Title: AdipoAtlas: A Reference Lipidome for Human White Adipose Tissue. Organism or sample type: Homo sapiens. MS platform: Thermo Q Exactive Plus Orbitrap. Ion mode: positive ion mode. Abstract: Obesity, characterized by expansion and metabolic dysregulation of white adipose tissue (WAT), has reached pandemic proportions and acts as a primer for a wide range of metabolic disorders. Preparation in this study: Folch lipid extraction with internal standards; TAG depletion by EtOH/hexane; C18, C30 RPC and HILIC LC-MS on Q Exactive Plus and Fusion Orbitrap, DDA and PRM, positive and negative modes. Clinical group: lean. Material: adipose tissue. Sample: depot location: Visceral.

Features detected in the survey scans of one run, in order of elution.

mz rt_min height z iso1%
512.398 0.96 4.2e5 - -
879.621 0.96 3.7e5 - -
894.138 0.96 3.6e5 - -
760.506 0.96 3.4e5 - -
772.615 0.96 3.2e5 - -
358.295 0.96 2.4e5 - -
274.122 0.97 4.5e5 - -
298.246 0.97 4.1e5 - -
415.778 0.97 3.6e5 - -
177.018 0.97 3.1e5 - -
722.505 0.98 1.5e6 1 46
159.008 0.98 1.2e6 - -
389.178 0.98 9.1e5 - -
176.982 0.98 5.6e5 - -
744.583 0.98 3.4e5 - -
167.092 0.98 3.3e5 - -
476.369 0.99 5.7e5 - -
218.045 0.99 2.4e5 - -
239.156 1.00 9.6e5 - -
802.589 1.00 8.2e5 - -
634.444 1.00 4.8e5 - -
256.183 1.00 4.2e5 - -
770.599 1.00 2.9e5 - -
214.095 1.00 2.8e5 - -
902.135 1.00 2.4e5 - -
775.561 1.01 9.7e5 - -
368.200 1.01 5.0e5 - -
716.552 1.01 5.0e5 1 62
469.361 1.01 3.9e5 2 75
421.205 1.01 3.2e5 - -
702.536 1.01 1.4e6 1 47
902.605 1.01 8.9e5 - -
689.524 1.01 7.7e5 - -
474.837 1.01 6.2e5 - -
437.791 1.01 5.3e5 2 42
646.438 1.01 5.0e5 - -
708.490 1.01 4.5e5 - -
215.089 1.01 4.2e5 - -
315.196 1.01 3.6e5 - -
930.636 1.01 3.4e5 - -
417.296 1.01 3.4e5 - -
434.306 1.01 3.3e5 - -
751.482 1.01 2.8e5 - -
489.310 1.01 2.7e5 - -
179.118 1.01 2.5e5 - -
243.196 1.01 2.4e5 - -
197.038 1.02 1.1e6 - -
670.976 1.02 3.5e5 - -
374.239 1.03 5.8e5 - -
358.244 1.04 1.3e6 1 17
488.307 1.04 7.9e5 - -
239.128 1.04 7.8e5 - -
803.592 1.04 3.9e5 - -
915.649 1.04 3.2e5 2 99
369.352 1.04 2.9e5 - -
776.564 1.04 2.5e5 - -
478.332 1.04 2.4e5 - -
460.319 1.05 2.7e6 2 50
774.558 1.05 2.3e6 - -
688.521 1.05 2.2e6 - -
660.490 1.05 1.6e6 1 39
474.291 1.05 8.3e5 - -
656.458 1.05 8.2e5 2 61
903.608 1.05 5.3e5 - -
876.579 1.05 5.1e5 - -
288.254 1.05 5.0e5 - -
448.781 1.05 4.5e5 - -
300.192 1.05 4.3e5 - -
872.630 1.05 4.1e5 - -
505.360 1.05 3.8e5 - -
718.496 1.05 3.7e5 - -
816.641 1.05 3.6e5 - -
766.559 1.05 3.3e5 - -
464.382 1.05 3.1e5 - -
893.636 1.05 3.0e5 - -
498.884 1.05 3.0e5 - -
603.535 1.05 2.6e5 - -
578.523 1.05 2.5e5 - -
742.561 1.06 1.2e6 1 37
487.343 1.06 6.4e5 - -
648.461 1.06 4.1e5 - -
497.352 1.06 3.6e5 - -
880.122 1.06 3.3e5 - -
477.329 1.07 1.1e6 - -
165.051 1.07 8.3e5 - -
764.543 1.07 5.8e5 1 51
300.210 1.07 5.2e5 - -
326.306 1.07 4.6e5 - -
409.331 1.07 4.5e5 - -
432.325 1.07 3.2e5 - -
847.618 1.07 3.0e5 - -
442.265 1.07 2.8e5 - -
202.109 1.07 2.6e5 - -
814.625 1.07 2.5e5 - -
760.578 1.07 2.5e5 - -
633.525 1.07 2.4e5 - -
766.531 1.08 1.3e6 - -
461.279 1.08 1.0e6 - -
474.335 1.08 1.0e6 - -
509.356 1.08 9.6e5 - -
498.382 1.08 6.4e5 - -
974.744 1.08 5.2e5 - -
462.353 1.08 4.3e5 - -
432.288 1.08 4.2e5 - -
634.947 1.08 4.2e5 - -
706.502 1.08 4.0e5 - -
549.386 1.08 3.7e5 - -
788.609 1.08 3.6e5 - -
491.374 1.08 3.5e5 - -
440.340 1.08 3.4e5 - -
569.542 1.08 3.2e5 - -
449.283 1.08 3.2e5 - -
451.806 1.08 3.1e5 - -
931.640 1.08 2.3e5 - -
161.065 1.08 7.0e5 - -
302.209 1.08 3.0e5 - -
321.131 1.09 1.5e6 - -
381.143 1.09 4.3e5 - -
189.055 1.09 3.5e5 - -
150.103 1.09 2.8e5 - -
245.186 1.10 3.1e5 - -
294.207 1.10 2.9e5 - -
391.284 1.10 2.5e5 - -
317.211 1.10 2.5e5 - -
286.186 1.11 6.9e5 - -
235.129 1.11 4.2e5 - -
297.155 1.11 3.9e5 - -
286.202 1.11 3.3e5 - -
874.574 1.12 2.8e6 1 48
153.114 1.12 2.1e6 - -
482.834 1.12 1.9e6 - -
496.348 1.12 1.7e6 2 44
732.547 1.12 1.6e6 1 42
402.234 1.12 7.3e5 - -
509.858 1.12 5.9e5 2 52
767.535 1.12 5.7e5 - -
670.474 1.12 5.2e5 - -
844.615 1.12 4.7e5 1 63
690.464 1.12 4.3e5 - -
217.120 1.12 3.6e5 - -
406.771 1.12 3.6e5 - -
532.333 1.12 3.4e5 - -
219.136 1.12 3.4e5 - -
179.093 1.12 3.3e5 - -
752.515 1.12 2.9e5 - -
215.089 1.12 2.9e5 - -
530.281 1.12 2.8e5 - -
439.852 1.12 2.8e5 - -
169.109 1.12 2.8e5 - -
657.462 1.12 2.7e5 - -
170.093 1.12 2.6e5 - -
923.646 1.12 2.6e5 - -
245.079 1.12 2.6e5 - -
951.678 1.12 2.5e5 2 99
246.207 1.13 2.8e6 1 13
972.735 1.13 2.5e6 1 60
404.293 1.13 2.4e6 2 43
328.233 1.13 2.1e6 1 16
818.584 1.13 2.0e6 1 46
411.223 1.13 1.4e6 1 26
418.309 1.13 1.2e6 2 31
521.355 1.13 1.1e6 1 28
746.562 1.13 1.0e6 1 45
402.270 1.13 9.8e5 - -
678.471 1.13 9.3e5 - -
846.615 1.13 8.1e5 - -
414.296 1.13 7.7e5 - -
692.989 1.13 5.9e5 2 59
483.336 1.13 5.2e5 - -
518.318 1.13 4.9e5 - -
901.633 1.13 4.7e5 2 56
185.112 1.13 3.8e5 - -
217.155 1.13 3.8e5 - -
338.622 1.13 3.7e5 - -
395.780 1.13 3.7e5 - -
916.655 1.13 3.3e5 - -
249.097 1.13 3.2e5 - -
518.281 1.13 3.0e5 - -
929.665 1.13 2.5e5 - -
804.532 1.13 2.5e5 - -
255.064 1.14 3.2e5 - -
430.382 1.14 2.6e5 - -
422.775 1.14 4.3e5 - -
338.422 1.14 3.5e5 - -
920.606 1.14 2.6e5 - -
192.123 1.15 1.0e6 - -
423.026 1.15 5.1e5 - -
414.797 1.15 4.7e5 - -
459.804 1.15 4.3e5 - -
300.195 1.15 4.2e5 - -
411.319 1.15 3.7e5 - -
301.198 1.15 3.3e5 - -
534.411 1.15 3.0e5 - -
203.177 1.15 2.5e5 - -
397.304 1.16 1.9e6 2 37
454.338 1.16 1.3e6 2 50
810.558 1.16 9.6e5 1 53
269.160 1.16 8.5e5 - -
678.973 1.16 7.1e5 2 45
692.487 1.16 6.5e5 - -
467.346 1.16 6.0e5 2 65
439.351 1.16 5.4e5 - -
438.343 1.16 5.2e5 - -
341.181 1.16 4.8e5 - -
828.545 1.16 3.7e5 - -
890.640 1.16 3.6e5 - -
352.231 1.16 3.2e5 - -
832.636 1.16 2.6e5 - -
741.524 1.16 2.4e5 - -
924.149 1.16 2.3e5 - -
440.322 1.17 2.6e6 2 53
540.426 1.17 1.9e6 1 34
918.600 1.17 1.6e6 1 52
700.484 1.17 1.2e6 - -
704.516 1.17 1.1e6 1 41
568.458 1.17 1.1e6 1 31
776.573 1.17 9.2e5 - -
588.323 1.17 7.6e5 - -
946.631 1.17 7.1e5 - -
470.795 1.17 6.2e5 - -
454.301 1.17 5.9e5 - -
512.278 1.17 5.8e5 - -
418.265 1.17 5.3e5 - -
788.552 1.17 5.3e5 - -
468.971 1.17 5.1e5 3 80
790.588 1.17 5.1e5 - -
425.335 1.17 4.9e5 2 53
729.017 1.17 4.7e5 - -
461.410 1.17 3.9e5 - -
233.165 1.17 3.8e5 - -
456.281 1.17 3.7e5 - -
707.004 1.17 3.4e5 - -
884.607 1.17 3.4e5 - -
593.413 1.17 3.3e5 - -
462.343 1.17 3.1e5 - -
848.558 1.17 3.0e5 - -
797.581 1.17 3.0e5 - -
532.377 1.17 2.8e5 - -
742.530 1.17 2.5e5 - -
269.267 1.17 2.5e5 - -
404.311 1.18 8.7e5 2 39
215.089 1.18 2.8e5 - -
762.521 1.18 2.8e5 - -
435.347 1.18 2.7e5 - -
328.212 1.19 1.2e6 - -
208.046 1.19 4.9e5 - -
269.211 1.19 4.8e5 - -
281.248 1.19 3.5e5 - -
239.164 1.19 3.3e5 - -
334.295 1.19 3.3e5 - -
216.096 1.19 2.6e5 - -
518.362 1.20 1.4e6 2 60
227.176 1.20 1.3e6 - -
433.205 1.20 1.2e6 - -
295.227 1.20 7.1e5 - -
295.191 1.20 6.7e5 - -
313.237 1.20 5.5e5 - -
330.228 1.20 4.7e5 - -
728.516 1.20 4.6e5 - -
299.258 1.20 4.6e5 - -
469.821 1.20 4.6e5 - -
155.107 1.20 4.5e5 - -
358.368 1.20 4.4e5 - -
325.310 1.20 4.2e5 - -
225.149 1.20 4.0e5 - -
777.577 1.20 3.9e5 - -
947.635 1.20 3.6e5 - -
317.269 1.20 3.2e5 - -
356.243 1.20 3.1e5 - -
199.133 1.20 3.0e5 - -
430.254 1.20 2.9e5 - -
213.149 1.20 2.9e5 - -
301.216 1.20 2.7e5 - -
209.117 1.20 2.4e5 - -
195.099 1.20 2.4e5 - -
293.211 1.20 2.4e5 - -
418.295 1.20 2.3e5 - -
427.310 1.21 8.5e5 - -
565.381 1.21 7.8e5 1 30
714.500 1.21 7.6e5 2 93
294.243 1.21 4.5e5 - -
938.164 1.21 3.9e5 - -
520.395 1.21 3.8e5 - -
215.128 1.21 3.5e5 - -
356.352 1.21 3.4e5 - -
267.196 1.21 3.0e5 - -
382.295 1.21 3.0e5 - -
241.180 1.21 2.9e5 - -
241.144 1.21 2.8e5 - -
556.530 1.21 2.8e5 - -
734.489 1.21 2.5e5 - -
281.786 1.21 2.4e5 - -
185.117 1.21 1.4e6 1 13
272.222 1.21 9.6e5 - -
351.980 1.21 5.2e5 - -
254.212 1.21 4.5e5 - -
213.017 1.21 4.0e5 - -
283.190 1.21 2.6e5 - -
151.098 1.22 2.2e6 - -
178.109 1.22 8.5e5 - -
190.109 1.22 7.7e5 - -
192.125 1.22 7.2e5 - -
177.114 1.22 5.8e5 - -
179.129 1.22 5.3e5 - -
632.349 1.22 4.9e5 - -
167.093 1.22 4.7e5 - -
204.125 1.22 4.4e5 - -
350.207 1.22 4.2e5 - -
182.093 1.22 4.0e5 - -
519.365 1.22 3.8e5 - -
454.803 1.22 3.2e5 - -
535.346 1.22 3.2e5 - -
219.135 1.22 3.2e5 - -
184.133 1.22 2.9e5 - -
434.208 1.22 2.8e5 - -
231.135 1.22 2.8e5 - -
513.333 1.22 2.5e5 - -
512.845 1.22 2.3e5 - -
504.346 1.23 3.0e6 2 58
834.579 1.23 2.6e6 1 51
762.557 1.23 1.5e6 1 40
159.028 1.23 1.2e6 - -
273.084 1.23 1.0e6 - -
461.364 1.23 8.4e5 2 54
455.249 1.23 6.5e5 - -
436.328 1.23 6.0e5 - -
381.782 1.23 5.8e5 - -
183.078 1.23 5.6e5 - -
460.356 1.23 5.2e5 2 69
862.609 1.23 5.2e5 - -
207.099 1.23 4.0e5 - -
428.784 1.23 3.6e5 2 53
239.994 1.23 3.3e5 - -
330.337 1.23 3.0e5 - -
500.307 1.23 2.7e5 - -
201.112 1.23 2.6e5 - -
542.239 1.23 2.6e5 - -
512.287 1.23 2.5e5 - -
562.344 1.23 2.4e5 - -
216.196 1.23 2.4e5 - -
390.296 1.24 2.2e6 2 36
372.259 1.24 1.0e6 - -
419.818 1.24 9.3e5 - -
700.986 1.24 9.2e5 - -
531.369 1.24 7.8e5 2 65
506.457 1.24 6.2e5 1 41
383.288 1.24 5.8e5 2 47
417.793 1.24 4.1e5 - -
309.170 1.24 3.6e5 - -
230.212 1.24 3.6e5 - -
258.207 1.24 3.4e5 - -
993.713 1.24 2.5e5 - -
163.098 1.25 1.9e6 - -
279.155 1.25 1.0e6 - -
489.359 1.25 5.4e5 1 42
446.296 1.25 3.3e5 - -
214.095 1.25 2.6e5 - -
476.853 1.26 5.4e5 - -
291.070 1.26 2.7e5 - -
427.811 1.26 2.6e5 - -
281.186 1.26 2.3e5 - -
171.102 1.27 4.7e5 - -
374.579 1.27 4.5e5 - -
185.129 1.27 9.7e5 - -
236.149 1.27 5.6e5 - -
492.808 1.28 3.7e5 - -
345.226 1.28 2.8e5 - -
277.165 1.28 2.5e5 - -
256.208 1.29 2.4e6 1 15
436.309 1.29 1.7e6 2 45
255.159 1.29 1.5e6 1 13
380.229 1.29 9.3e5 - -
966.695 1.29 8.8e5 1 70
447.348 1.29 7.7e5 2 50
994.726 1.29 6.4e5 - -
344.239 1.29 5.4e5 - -
854.584 1.29 4.9e5 1 46
344.219 1.29 4.6e5 - -
489.860 1.29 4.4e5 - -
956.710 1.29 4.1e5 1 52
270.091 1.29 4.0e5 - -
313.186 1.29 3.6e5 - -
992.710 1.29 3.2e5 - -
412.291 1.29 3.1e5 - -
990.657 1.29 2.9e5 1 47
1012.736 1.29 2.4e5 - -
1010.721 1.29 2.4e5 - -
892.584 1.29 2.3e5 - -
348.211 1.30 2.3e6 1 20
419.317 1.30 2.3e6 1 16
462.335 1.30 2.3e6 - -
266.173 1.30 1.3e6 - -
987.725 1.30 1.3e6 - -
477.231 1.30 1.3e6 1 31
272.186 1.30 1.1e6 1 18
330.212 1.30 9.0e5 1 21
476.351 1.30 8.8e5 - -
962.626 1.30 8.7e5 - -
350.187 1.30 8.6e5 - -
996.742 1.30 6.8e5 1 90
